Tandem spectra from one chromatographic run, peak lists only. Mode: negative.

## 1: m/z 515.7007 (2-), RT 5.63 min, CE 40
73.2922,81
75.5203,77
80.6977,86
219.5510,89
262.5876,75
280.7365,77
304.7842,86
624.6549,100

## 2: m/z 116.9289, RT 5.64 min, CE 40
99.9261,34
100.9263,3
116.9289,100

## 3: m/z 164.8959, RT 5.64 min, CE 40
61.0017,7
117.0006,7
118.9245,9
164.8962,100

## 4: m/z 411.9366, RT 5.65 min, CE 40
59.0140,100
163.1639,14
191.9856,14
220.0764,13
234.9774,19
235.9748,60
278.7021,13
298.0988,17
302.2849,19
335.7927,13

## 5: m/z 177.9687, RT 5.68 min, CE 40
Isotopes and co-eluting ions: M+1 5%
59.0140,100
90.9240,4

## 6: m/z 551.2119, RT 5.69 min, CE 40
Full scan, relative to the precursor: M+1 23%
112.9256,67
120.0204,63
149.9199,59
162.1161,79
259.2208,67
311.9890,68
465.4717,68
507.0236,61
533.2044,100
540.4396,80

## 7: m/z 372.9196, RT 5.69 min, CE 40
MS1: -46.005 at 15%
59.0139,100
79.4330,17
138.0983,18
243.5334,21

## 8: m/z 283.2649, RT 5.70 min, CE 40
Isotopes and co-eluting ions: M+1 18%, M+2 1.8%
70.8154,1
283.2650,100

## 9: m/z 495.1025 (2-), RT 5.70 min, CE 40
69.6464,11
78.9594,100
83.4637,11
96.9703,11
107.8049,12
116.9492,11
119.1343,12
128.0359,31
134.0477,12
143.0465,31
179.0471,14
272.0884,13
371.0476,11
405.0080,12
495.0997,17
687.1677,13
718.1119,29
947.1469,12

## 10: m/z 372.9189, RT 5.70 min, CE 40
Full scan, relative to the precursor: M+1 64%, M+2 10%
59.0140,100
99.1296,21
107.0566,17
222.0722,22
236.9768,23

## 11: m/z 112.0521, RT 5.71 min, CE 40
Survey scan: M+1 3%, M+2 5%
55.7887,3
69.9907,4
112.0520,100

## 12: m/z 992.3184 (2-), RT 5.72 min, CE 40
221.5198,20
222.0344,18
302.8413,23
330.0878,22
692.8365,20
700.7180,20
709.9578,18
755.0920,23
962.3133,100
962.8047,57
971.3072,49
971.8135,19

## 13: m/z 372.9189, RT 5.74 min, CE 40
59.0140,100
193.9621,23
236.9738,27
302.2780,45
302.3130,29

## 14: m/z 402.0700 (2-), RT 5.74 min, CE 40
56.9319,28
61.8542,24
71.1762,31
74.0071,99
78.9592,100
88.0059,26
98.6684,27
183.8290,37
205.9848,29
242.3358,29
302.3061,62
358.5554,46
359.1624,27
391.8662,31
455.4563,31
460.1557,31

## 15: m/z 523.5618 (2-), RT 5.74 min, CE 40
100.5499,39
104.7294,38
114.1674,44
142.6116,41
155.3213,36
175.1584,37
189.5618,38
242.6046,40
302.2729,71
302.3135,100
617.9515,41
997.6396,54

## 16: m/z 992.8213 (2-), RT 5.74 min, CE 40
962.2996,100
962.8075,63
963.3192,29
971.3206,46
972.2975,24
1102.8489,24
1124.8868,28

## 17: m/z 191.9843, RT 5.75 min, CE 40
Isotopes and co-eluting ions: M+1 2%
59.0140,100
107.9267,6

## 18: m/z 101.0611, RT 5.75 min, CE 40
57.0350,6
101.0611,100

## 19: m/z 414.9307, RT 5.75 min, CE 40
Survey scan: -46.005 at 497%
59.0139,57
73.0537,38
228.9374,39
302.2749,100
302.3150,84
329.0192,48

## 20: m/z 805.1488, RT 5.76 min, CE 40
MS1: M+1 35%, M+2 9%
67.3726,36
72.4084,30
78.9593,100
80.9597,28
93.2910,32
93.3706,39
102.5739,26
108.5113,31
109.2398,32
320.0346,37

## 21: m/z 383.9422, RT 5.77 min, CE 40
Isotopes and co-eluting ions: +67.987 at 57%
59.0140,100
107.7177,32
129.9067,37
151.3669,33
180.3150,35
182.6667,31

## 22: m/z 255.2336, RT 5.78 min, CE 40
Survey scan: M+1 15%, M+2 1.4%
63.8078,1
255.2337,100

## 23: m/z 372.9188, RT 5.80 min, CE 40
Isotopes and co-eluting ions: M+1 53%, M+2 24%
59.0142,100
146.1534,18
257.7221,20
306.8856,20
342.3483,17

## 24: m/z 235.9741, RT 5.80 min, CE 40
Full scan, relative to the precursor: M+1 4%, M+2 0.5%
59.0140,100
191.9845,8
235.9742,5

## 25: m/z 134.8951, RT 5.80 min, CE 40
56.9042,1
99.9265,6
134.8950,100

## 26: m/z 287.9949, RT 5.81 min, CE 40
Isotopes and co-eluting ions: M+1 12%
59.0140,100
84.9205,10
125.1163,10
149.1109,10
164.1389,9
170.8632,10

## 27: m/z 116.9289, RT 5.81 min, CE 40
99.9261,34
100.9263,4
116.9289,100

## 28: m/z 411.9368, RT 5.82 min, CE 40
59.0140,100
99.9263,13
103.9439,11
235.9745,60
292.0256,13

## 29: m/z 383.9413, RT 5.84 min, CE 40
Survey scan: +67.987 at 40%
59.0140,100
82.9681,26
90.9143,28
101.1328,28
235.9739,47
266.1320,28

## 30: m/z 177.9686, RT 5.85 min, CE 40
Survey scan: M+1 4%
59.0140,100
90.9238,5
151.9527,3

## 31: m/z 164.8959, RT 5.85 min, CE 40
120.9226,14
123.0570,9
149.0098,9
164.8961,100

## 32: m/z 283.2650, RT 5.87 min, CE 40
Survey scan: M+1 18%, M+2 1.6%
70.8153,1
283.2649,100

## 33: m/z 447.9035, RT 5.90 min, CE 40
71.9791,64
105.1247,68
223.1077,75
302.2844,99
345.8696,76
405.8957,100

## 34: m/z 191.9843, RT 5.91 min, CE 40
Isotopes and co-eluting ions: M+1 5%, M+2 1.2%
59.0140,100
107.9266,6

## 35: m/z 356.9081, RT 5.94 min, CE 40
59.0141,100
82.0945,39
135.9581,55
302.2853,62

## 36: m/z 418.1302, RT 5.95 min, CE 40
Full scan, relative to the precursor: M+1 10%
100.9791,72
128.0354,100
129.8974,75
143.0474,88
171.0619,79
198.0611,76
294.7453,69
306.0760,86

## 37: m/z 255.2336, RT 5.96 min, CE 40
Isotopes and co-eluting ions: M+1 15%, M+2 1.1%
255.1632,1
255.2337,100
255.2841,1
255.2973,1

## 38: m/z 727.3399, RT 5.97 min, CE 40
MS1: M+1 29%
51.9392,43
149.9617,49
302.3014,100
406.8967,54

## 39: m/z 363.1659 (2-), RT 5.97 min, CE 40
52.9815,44
59.4593,43
61.8196,54
71.2577,49
80.0080,53
113.0360,100
251.5195,51
272.8189,45
302.2902,61
517.3658,50

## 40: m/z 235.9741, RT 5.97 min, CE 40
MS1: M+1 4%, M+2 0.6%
59.0140,100
191.9845,8
208.9512,3
235.9738,4

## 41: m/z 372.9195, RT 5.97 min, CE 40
59.0140,100
72.1056,22
236.9717,18
310.7097,24

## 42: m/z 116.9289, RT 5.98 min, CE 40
99.9261,33
100.9262,4
116.9289,100

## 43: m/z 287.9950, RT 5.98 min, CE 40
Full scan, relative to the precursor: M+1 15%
59.0140,100
86.9038,9
186.9654,9
202.2015,10

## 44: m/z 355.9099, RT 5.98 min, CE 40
59.0142,100
103.1432,67
177.9689,87
207.2316,73

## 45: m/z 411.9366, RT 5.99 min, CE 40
59.0141,100
189.8813,11
202.9786,12
234.9771,15
235.9747,54
319.2049,16

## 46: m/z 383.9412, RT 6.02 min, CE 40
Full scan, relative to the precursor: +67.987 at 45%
57.0576,26
59.0140,100
128.1642,26
172.9742,38
368.9062,31

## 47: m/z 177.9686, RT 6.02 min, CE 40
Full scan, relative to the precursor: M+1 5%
59.0140,100
90.9239,4

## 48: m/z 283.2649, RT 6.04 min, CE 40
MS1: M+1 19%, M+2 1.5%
70.8154,1
283.2650,100

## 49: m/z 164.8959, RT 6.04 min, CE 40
55.0824,7
118.9249,8
139.1373,7
149.0094,7
164.8961,100

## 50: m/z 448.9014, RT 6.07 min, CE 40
149.1366,85
208.0868,81
253.0809,95
398.1043,100

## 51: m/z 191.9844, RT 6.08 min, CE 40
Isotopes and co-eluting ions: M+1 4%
59.0140,100
107.9267,5

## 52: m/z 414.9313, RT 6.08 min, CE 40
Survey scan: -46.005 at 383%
51.2501,88
59.0141,100
90.2172,90
95.6431,83
177.8904,95
281.3737,99
286.7012,97

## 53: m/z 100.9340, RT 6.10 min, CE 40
99.9262,100
100.9263,29
100.9340,34
101.0611,59

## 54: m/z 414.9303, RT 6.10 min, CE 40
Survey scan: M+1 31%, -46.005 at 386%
59.0140,100
70.8650,88
195.7822,76
222.7683,92
233.3618,84

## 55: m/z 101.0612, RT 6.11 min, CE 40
78.9299,4
101.0611,100

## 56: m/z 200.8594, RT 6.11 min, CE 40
59.0141,51
99.9261,100
157.0361,3
200.8598,65

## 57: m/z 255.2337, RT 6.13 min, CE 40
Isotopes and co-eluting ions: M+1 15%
255.1705,1
255.2337,100
255.3014,1

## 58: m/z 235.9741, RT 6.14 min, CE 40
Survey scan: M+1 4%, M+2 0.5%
59.0140,100
191.9845,9
208.9509,3
235.9742,5

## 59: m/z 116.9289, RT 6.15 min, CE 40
99.9261,34
100.9262,5
116.9289,100

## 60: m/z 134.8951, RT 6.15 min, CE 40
94.8975,1
99.9263,6
101.1270,1
134.8950,100

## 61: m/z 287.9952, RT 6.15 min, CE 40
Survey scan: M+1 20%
59.0141,100
62.7833,10
75.5609,12
99.3145,10
174.0881,10
241.5594,13

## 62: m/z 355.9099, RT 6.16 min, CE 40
89.9254,56
91.8615,47
125.6530,49
143.5464,54
212.3170,50
302.3001,100

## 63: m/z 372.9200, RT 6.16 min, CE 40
59.0139,100
62.9213,16
97.0903,17
236.9715,16
253.7531,16

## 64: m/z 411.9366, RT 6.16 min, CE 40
50.2449,15
58.4485,16
59.0139,100
70.5295,14
93.7179,17
103.5197,18
232.7940,17
235.9747,59
237.3676,22

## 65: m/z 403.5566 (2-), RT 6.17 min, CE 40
70.3467,10
78.6807,11
78.9593,100
80.9433,9
87.1704,9
96.9699,10
122.0792,9
134.0473,37
146.8842,10
155.3550,9
176.5102,10
200.4840,9
271.1507,10
271.7703,10
278.6956,12
511.5678,11

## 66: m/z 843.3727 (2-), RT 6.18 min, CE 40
117.0623,65
127.7411,63
150.7307,73
229.1340,62
440.0796,78
571.5462,91
614.6862,73
834.3719,82
834.8601,100
843.3750,95
1558.0341,73

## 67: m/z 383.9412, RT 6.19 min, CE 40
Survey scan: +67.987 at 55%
59.0140,100
65.9121,28
77.9041,26
139.1091,31
235.9737,42
302.2991,66

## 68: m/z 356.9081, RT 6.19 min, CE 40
59.0140,100
78.8924,53
144.9982,64
172.1190,55
172.9319,57
302.2849,64

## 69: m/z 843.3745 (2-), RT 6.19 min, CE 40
128.6188,92
129.8972,100
256.9123,95
834.8715,96
949.1827,99

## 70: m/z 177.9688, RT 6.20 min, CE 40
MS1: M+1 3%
59.0140,100
90.9237,4

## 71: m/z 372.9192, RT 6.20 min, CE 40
59.0140,100
70.9951,23
110.9437,20
129.8923,25
149.1181,26
174.9364,24

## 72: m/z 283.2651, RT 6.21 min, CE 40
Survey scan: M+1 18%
70.8155,1
283.2649,100

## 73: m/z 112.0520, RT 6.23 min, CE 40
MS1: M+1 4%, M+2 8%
55.9713,3
58.0651,3
68.7648,3
82.8609,3
83.2394,3
93.7475,3
112.0519,100

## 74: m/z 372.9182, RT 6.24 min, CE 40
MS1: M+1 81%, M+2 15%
59.0142,100
73.0705,19
73.9934,18
313.8321,23

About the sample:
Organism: Mus musculus
MS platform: Thermo Q Exactive HF hybrid Orbitrap
Preparation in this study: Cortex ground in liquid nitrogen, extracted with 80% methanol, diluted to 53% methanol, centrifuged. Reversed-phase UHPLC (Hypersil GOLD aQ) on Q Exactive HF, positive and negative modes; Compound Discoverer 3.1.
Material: anterior cingulate cortex
Genotype: FMR1 knockout
Sample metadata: treatment: KO; sample source: Anterior Cingulate Cortex; chromatography: Reversed phase; Thermo Hypersil GOLD aQ (100 x 2.1mm,1.9um)
Title: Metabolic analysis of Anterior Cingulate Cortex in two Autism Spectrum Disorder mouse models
